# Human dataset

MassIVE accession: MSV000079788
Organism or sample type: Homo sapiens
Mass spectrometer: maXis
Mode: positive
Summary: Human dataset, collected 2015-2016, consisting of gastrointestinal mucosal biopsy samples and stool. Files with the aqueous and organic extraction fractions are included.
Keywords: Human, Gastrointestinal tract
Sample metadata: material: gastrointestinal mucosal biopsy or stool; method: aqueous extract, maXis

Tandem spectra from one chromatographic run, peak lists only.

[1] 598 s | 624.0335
m/z 622.029|999;558.017|43;540.005|135;477.990|60;393.970|41.

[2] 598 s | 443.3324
m/z 443.332|999;422.029|78;421.911|82;389.212|82;384.285|93;364.903|94;349.956|73;343.917|78;343.677|89;339.799|74;327.894|74;318.975|81;316.991|79;315.222|71;296.877|93;287.938|90;281.234|74;265.876|83;264.988|97;259.166|99;258.913|86;252.007|88;250.830|75;240.027|73;209.074|74;198.949|82;181.049|81;143.017|79.

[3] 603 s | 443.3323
m/z 443.334|999;441.328|30;432.818|32;377.024|30;375.927|37;362.872|35;361.267|31;322.861|36;313.211|56;312.686|36;269.105|31;268.903|30;262.090|29;259.099|30;243.940|29;240.947|31;224.983|28;218.949|28;215.076|32;212.884|35;206.976|32;172.950|33;171.070|36;137.101|30;136.919|28;124.999|28;112.072|29;110.981|31.

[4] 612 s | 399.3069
m/z 399.308|999;393.962|141;375.971|138;373.956|213;351.959|116;347.980|138;333.947|124;331.957|197;319.975|133;309.951|117;290.928|172;268.919|132;252.924|114;251.972|117;247.931|117;245.942|200;234.893|121;229.919|144;222.002|116;150.020|158;133.970|230;131.976|130;126.966|227;117.960|402;116.973|172;115.962|487;109.963|114;98.956|171.

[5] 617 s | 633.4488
m/z 633.452|999;626.185|115;551.656|117;538.238|113;528.069|115;520.118|111;491.378|119;461.687|146;456.650|131;453.292|113;443.184|107;439.534|117;424.141|142;398.037|119;369.026|121;362.993|137;360.987|115;354.778|103;342.015|125;341.371|135;312.078|121;275.856|117;272.968|105;239.235|131;235.794|178;210.117|133;166.093|119;110.069|123.

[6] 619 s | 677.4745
m/z 677.479|999;654.682|81;595.198|99;572.915|104;539.297|81;525.014|81;518.051|96;516.855|83;515.163|80;512.517|80;487.332|80;486.581|89;486.217|83;479.265|83;472.345|80;471.173|81;449.876|89;408.050|93;407.250|97;395.128|101;374.016|83;370.203|83;334.075|84;277.061|81;184.070|559;178.099|86;156.891|96;123.055|93.

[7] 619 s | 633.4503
m/z 633.455|999;631.404|64;510.114|69;493.211|65;484.025|81;482.136|61;473.247|64;431.006|61;411.062|60;410.103|86;395.112|80;395.017|70;361.244|64;355.018|62;346.828|74;320.206|62;319.192|60;316.920|73;303.033|83;283.267|73;279.914|78;276.965|73;271.087|68;266.870|65;201.055|68;184.075|65;135.002|59;133.071|68.

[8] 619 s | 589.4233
m/z 589.427|999;585.372|74;580.447|106;510.500|74;506.336|75;491.174|105;490.188|75;468.468|74;463.562|74;460.247|91;429.804|81;421.081|76;413.054|92;408.002|79;365.048|75;346.987|81;340.361|80;332.945|76;323.927|89;321.211|76;306.205|84;303.180|110;296.944|74;251.919|71;220.995|71;184.069|74;177.072|82;138.053|70.

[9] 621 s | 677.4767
m/z 677.476|999;673.275|84;642.955|80;614.926|91;607.330|81;528.819|82;520.427|96;503.550|91;502.969|99;502.585|85;491.228|77;478.981|91;474.341|82;464.166|99;442.732|95;434.173|88;432.176|82;423.019|91;417.230|82;393.974|96;389.091|77;386.081|88;370.981|77;339.410|75;337.225|84;185.070|85;184.072|387;152.055|92.

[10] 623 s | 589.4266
m/z 589.426|999;587.527|36;557.040|34;517.100|36;504.747|40;465.518|40;453.242|36;451.202|42;429.206|34;395.425|34;393.220|40;370.697|34;358.096|38;352.043|43;341.316|41;332.886|41;307.063|40;306.101|34;283.940|33;276.965|39;247.942|34;240.953|36;233.982|40;214.039|35;193.992|34;175.131|36;150.896|35;132.091|35.

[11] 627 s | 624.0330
m/z 622.029|999;558.014|64;540.005|149;477.988|59.

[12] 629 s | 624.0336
m/z 622.029|999;558.017|50;540.005|118;477.988|62.

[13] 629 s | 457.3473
m/z 457.346|999;417.186|56;415.245|63;395.290|48;395.017|53;391.178|47;389.475|56;351.890|46;341.175|50;337.217|48;330.693|49;328.124|48;323.243|45;314.095|52;312.964|49;306.892|46;275.007|47;270.904|50;267.980|53;239.928|51;224.969|56;222.026|53;217.186|50;169.027|56;168.020|45;113.014|46;107.964|49;101.059|67.

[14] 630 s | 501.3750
m/z 501.374|999;449.040|18;415.160|21;412.508|18;390.120|22;389.409|22;385.944|24;373.077|20;369.201|19;344.862|17;342.711|32;324.996|19;320.958|17;319.999|17;305.158|23;301.208|18;299.952|19;283.099|23;269.951|17;262.983|17;234.125|20;229.866|18;229.014|19;225.978|18;203.194|21;177.057|17;154.937|19;149.008|17.

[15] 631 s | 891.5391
m/z 891.538|999;874.396|67;852.908|60;812.384|60;767.130|62;756.835|69;736.496|62;707.688|60;684.074|68;643.988|61;629.554|86;628.538|82;571.406|64;551.212|76;505.351|66;474.180|67;339.278|64;324.235|62;277.216|66;249.914|79;194.000|62;184.081|75;171.151|70;150.093|83;135.032|60;109.102|61;107.081|66;104.099|60.

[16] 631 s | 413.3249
m/z 413.320|999;341.213|102;338.892|109;338.212|172;336.885|102;331.254|98;330.780|100;313.199|131;295.202|165;294.926|96;266.081|115;262.074|117;251.887|98;240.132|96;231.014|122;228.980|93;220.885|117;219.946|134;217.104|107;217.028|110;191.114|100;163.151|105;153.975|98;138.988|95;137.967|110;125.985|102;123.102|103;97.100|103.

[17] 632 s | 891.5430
m/z 891.547|999;888.447|114;872.620|114;836.481|109;800.104|116;718.381|110;658.413|140;640.167|127;629.519|140;627.509|172;575.839|114;492.270|109;466.842|112;420.069|110;385.995|123;373.183|118;370.851|114;357.155|123;352.996|114;341.305|155;331.167|144;244.149|118;226.119|116;210.042|137;209.106|114;206.953|129;186.080|110;95.086|120.

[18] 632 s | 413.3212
m/z 413.322|999;391.103|74;359.163|81;353.194|76;353.067|81;337.200|72;335.181|84;324.224|72;321.218|72;319.206|84;316.941|80;313.200|130;303.364|81;302.879|82;302.093|85;299.769|78;287.210|74;248.877|93;247.914|97;217.092|73;212.875|74;207.907|72;199.958|77;184.070|74;173.117|77;136.931|72;128.906|72;54.972|89.

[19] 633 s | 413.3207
m/z 413.321|999;387.859|67;376.315|108;367.035|67;359.242|70;349.248|81;339.190|71;337.212|98;332.210|66;325.355|75;288.185|67;280.813|70;266.838|69;258.999|72;252.918|100;241.021|74;240.055|69;219.884|75;204.979|66;201.973|83;199.899|75;189.974|88;189.010|67;184.075|90;180.979|76;164.913|71;156.144|67;142.133|80.

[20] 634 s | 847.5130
m/z 847.516|999;843.564|64;803.125|57;798.872|53;798.116|56;788.762|63;783.138|76;766.959|62;760.980|53;760.179|53;744.419|58;735.902|69;720.094|67;653.962|60;652.858|53;634.289|55;572.915|53;465.226|61;460.742|61;444.044|57;421.412|54;402.177|54;401.053|62;363.377|58;212.104|61;197.126|55;181.041|53;148.935|53.

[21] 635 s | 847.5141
m/z 847.515|999;844.582|39;762.309|38;738.215|41;731.423|44;726.973|43;721.023|43;701.982|43;699.248|41;693.381|45;660.631|38;659.598|38;651.644|41;577.215|50;539.999|41;523.219|36;508.030|38;486.129|36;481.568|43;473.678|37;431.874|36;419.131|39;409.224|77;348.074|47;317.796|39;273.024|41;157.080|41;119.087|36.

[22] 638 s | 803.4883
m/z 803.489|999;745.408|40;726.447|40;693.151|40;679.211|41;655.459|36;652.253|43;638.687|45;596.164|47;576.971|38;521.190|41;517.340|45;515.282|39;505.349|41;503.072|38;493.215|41;443.327|44;431.249|36;386.222|40;331.047|48;305.673|47;244.093|35;243.214|38;231.060|40;216.131|36;184.072|60;167.080|45;120.083|40.

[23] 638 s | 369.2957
m/z 369.295|999;355.951|101;339.218|91;324.321|87;321.206|125;305.889|87;300.183|120;290.986|95;290.884|91;288.977|112;281.176|127;273.103|81;254.933|81;244.939|81;243.937|78;230.905|83;229.926|78;226.131|92;210.969|83;207.053|80;194.975|91;183.944|85;179.955|115;149.010|92;131.082|80;108.028|92;105.070|92;96.026|83.

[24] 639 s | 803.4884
m/z 803.490|999;761.963|33;630.065|34;622.024|35;614.008|39;607.481|33;591.320|35;577.215|45;570.959|39;502.795|46;498.756|33;492.146|46;475.434|32;475.212|36;448.504|32;425.503|33;413.103|36;371.173|33;351.890|32;289.132|36;286.057|33;261.153|33;221.101|32;210.103|35;205.096|32;204.083|37;184.070|39;181.110|36.

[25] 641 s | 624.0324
m/z 622.028|999;558.017|56;540.005|159;477.991|60;475.991|43.

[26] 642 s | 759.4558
m/z 759.460|999;717.431|52;709.908|50;647.565|67;628.508|57;622.033|73;597.341|53;584.208|69;578.804|52;564.122|51;541.073|56;519.012|53;516.046|52;507.268|55;492.288|63;482.245|56;471.091|58;454.374|62;434.865|56;423.167|64;417.951|57;394.167|89;378.095|53;368.119|51;315.232|50;258.145|54;184.073|251;138.056|54.

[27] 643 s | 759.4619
m/z 759.461|999;731.730|40;678.957|45;671.031|36;669.994|37;661.818|40;633.522|38;622.014|56;589.763|37;587.512|44;561.860|37;560.182|42;514.388|37;507.514|36;500.010|60;396.395|38;386.672|42;375.271|48;366.045|44;358.959|42;296.813|38;217.987|40;212.066|41;201.125|36;184.072|264;129.098|36;125.006|45;59.092|45.

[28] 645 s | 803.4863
m/z 803.488|999;645.475|106;643.182|104;638.119|110;636.612|125;622.033|205;612.619|159;603.838|121;600.026|106;589.516|119;552.694|138;484.240|114;445.240|106;434.173|116;423.470|135;421.993|131;413.973|110;413.665|119;399.782|110;343.068|125;330.150|112;324.096|112;295.143|119;251.073|104;244.943|119;231.120|108;218.917|104;132.102|112.

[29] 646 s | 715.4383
m/z 715.436|999;618.267|51;602.391|57;582.579|60;571.421|46;556.331|49;494.605|47;492.796|47;470.565|50;458.256|50;440.729|50;435.351|52;432.474|48;415.120|50;413.220|50;359.156|46;356.840|45;353.023|45;342.306|48;341.165|48;313.296|51;298.943|55;288.060|54;262.132|48;184.074|82;148.040|47;141.122|50;110.078|46.

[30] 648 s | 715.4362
m/z 715.437|999;713.606|50;664.597|40;651.984|39;640.082|42;624.140|38;606.506|41;601.390|36;539.126|36;535.306|40;529.983|38;513.689|40;508.134|38;494.197|63;475.143|39;464.261|43;458.665|40;388.153|47;367.196|37;361.040|43;293.978|38;275.090|46;273.103|40;265.260|39;257.062|40;196.138|37;184.074|38;105.066|46.

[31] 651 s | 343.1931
m/z 343.192|999;339.231|75;318.193|66;314.166|61;305.233|61;304.137|66;303.211|107;297.318|64;285.115|69;241.850|69;236.075|72;231.042|76;222.049|72;219.094|60;211.060|87;206.058|109;196.850|67;184.047|61;183.036|64;183.009|69;179.036|84;175.039|60;133.106|70;131.011|65;119.011|62;115.976|66;109.105|75;95.084|78.

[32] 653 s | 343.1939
m/z 343.193|999;338.207|86;337.205|112;323.228|81;321.226|61;320.204|73;319.192|143;303.231|66;275.126|69;263.091|76;229.124|85;229.078|67;215.107|70;211.060|70;205.063|59;195.122|61;193.055|55;184.055|55;176.988|55;171.030|55;165.041|55;165.021|94;148.059|66;145.033|72;130.058|57;115.007|58;104.999|93;103.872|55.

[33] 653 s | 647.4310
m/z 629.450|51;367.195|87;361.202|278;345.218|52;345.204|46;345.197|71;344.197|228;343.194|999;328.218|63;327.218|60.

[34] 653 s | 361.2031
m/z 355.211|260;339.212|314;338.209|331;337.205|999;320.202|495;319.194|811;223.021|240;205.012|225;201.000|230;197.010|255;184.986|237;183.036|228;180.976|237;179.022|346;170.991|240;164.992|242;157.014|252;156.994|240;154.999|302;153.018|223;152.999|423;148.989|242;145.000|232;144.976|240;143.000|289;142.979|250;140.997|260;130.998|440.

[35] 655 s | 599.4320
m/z 582.247|60;558.006|62;506.333|60;447.285|68;375.202|64;356.224|87;355.212|171;344.197|86;343.192|83;339.222|58;338.209|188;337.204|999;335.889|58;329.214|60;329.070|60;326.253|55;321.231|104;320.199|235;319.194|878;302.100|54;295.088|63;285.196|60;175.134|93;166.086|76;147.119|63;131.079|58;122.126|61;109.105|60.

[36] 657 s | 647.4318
m/z 542.263|95;495.738|94;421.281|95;405.208|130;396.165|102;395.255|88;371.177|124;362.214|119;361.204|335;345.227|89;344.279|100;344.194|398;343.191|999;342.190|88;337.199|142;331.040|106;327.211|135;319.197|157;307.918|95;302.169|88;292.148|88;257.011|121;233.778|106;228.974|99;214.933|88;193.098|88;177.118|102;135.113|89.

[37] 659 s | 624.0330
m/z 622.028|999;540.006|119;477.990|45.

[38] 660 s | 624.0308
m/z 622.028|999;558.016|42;540.005|129;477.987|55.

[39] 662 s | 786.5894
m/z 740.401|116;693.759|118;644.949|125;605.527|163;604.538|114;603.530|347;599.361|161;585.440|120;576.283|120;524.973|127;495.596|123;488.951|123;464.064|127;459.837|120;449.230|114;449.194|190;399.655|127;338.128|131;319.195|114;282.875|141;251.070|116;243.232|133;211.037|129;185.081|123;184.073|999;164.122|114;156.953|114;135.123|118.

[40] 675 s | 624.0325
m/z 622.029|999;558.017|53;540.007|126;477.989|56.

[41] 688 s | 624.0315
m/z 622.028|999;558.014|51;540.004|123;477.990|57.

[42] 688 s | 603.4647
m/z 358.240|99;357.231|360;341.302|46;341.221|58;340.223|185;339.220|999;337.201|81;322.214|110;321.210|855;319.193|44.

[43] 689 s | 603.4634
m/z 358.231|65;357.234|187;341.260|48;341.225|44;340.225|182;339.220|999;337.200|106;322.211|181;321.209|559.

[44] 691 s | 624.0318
m/z 622.029|999;558.015|56;540.005|142;477.987|68;393.969|41.

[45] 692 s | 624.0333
m/z 622.028|999;558.016|47;540.006|139;477.987|58;475.992|41;393.971|43.

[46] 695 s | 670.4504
m/z 670.453|999;668.435|150;667.427|133;660.836|155;541.689|131;485.185|110;478.316|110;473.140|104;455.236|121;417.117|108;405.742|110;390.057|133;387.205|144;359.231|122;356.922|142;345.221|122;340.236|128;319.004|121;307.222|102;232.132|113;215.994|115;210.164|122;191.117|111;186.078|102;184.988|117;184.074|106;157.006|117;117.106|108.

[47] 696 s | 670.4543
m/z 670.454|999;668.434|107;667.967|96;645.410|93;636.346|110;623.035|100;588.995|100;582.031|96;555.144|93;521.282|102;511.274|98;505.517|102;468.198|119;455.100|126;401.208|96;399.190|118;323.290|116;321.208|93;315.123|126;289.945|96;252.146|103;251.073|103;242.011|119;241.049|109;233.785|137;174.072|137;138.016|94;111.120|91.

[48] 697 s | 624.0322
m/z 622.029|999;558.016|50;540.005|147;477.988|68.

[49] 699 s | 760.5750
m/z 760.581|139;727.027|75;647.753|81;627.182|79;605.066|80;591.552|97;551.007|79;532.005|105;527.077|80;506.354|76;470.452|87;467.022|75;458.149|77;417.813|75;411.325|84;388.793|85;375.827|77;370.119|102;352.996|81;256.017|88;231.126|76;223.133|84;214.050|85;185.076|79;184.072|999;171.107|80;105.109|73;98.982|77.

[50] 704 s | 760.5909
m/z 758.569|66;739.252|125;721.355|80;721.241|79;678.895|64;629.192|61;620.937|63;616.381|63;607.722|75;602.215|76;586.486|78;585.089|62;572.087|64;570.189|61;480.786|68;479.263|65;419.254|61;419.225|69;353.232|64;352.884|62;336.151|65;311.252|60;185.070|111;184.074|999;184.015|64;125.001|133;121.063|69;101.056|69.

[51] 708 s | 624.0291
m/z 622.029|999;558.015|43;540.007|148;477.988|57;393.970|45.
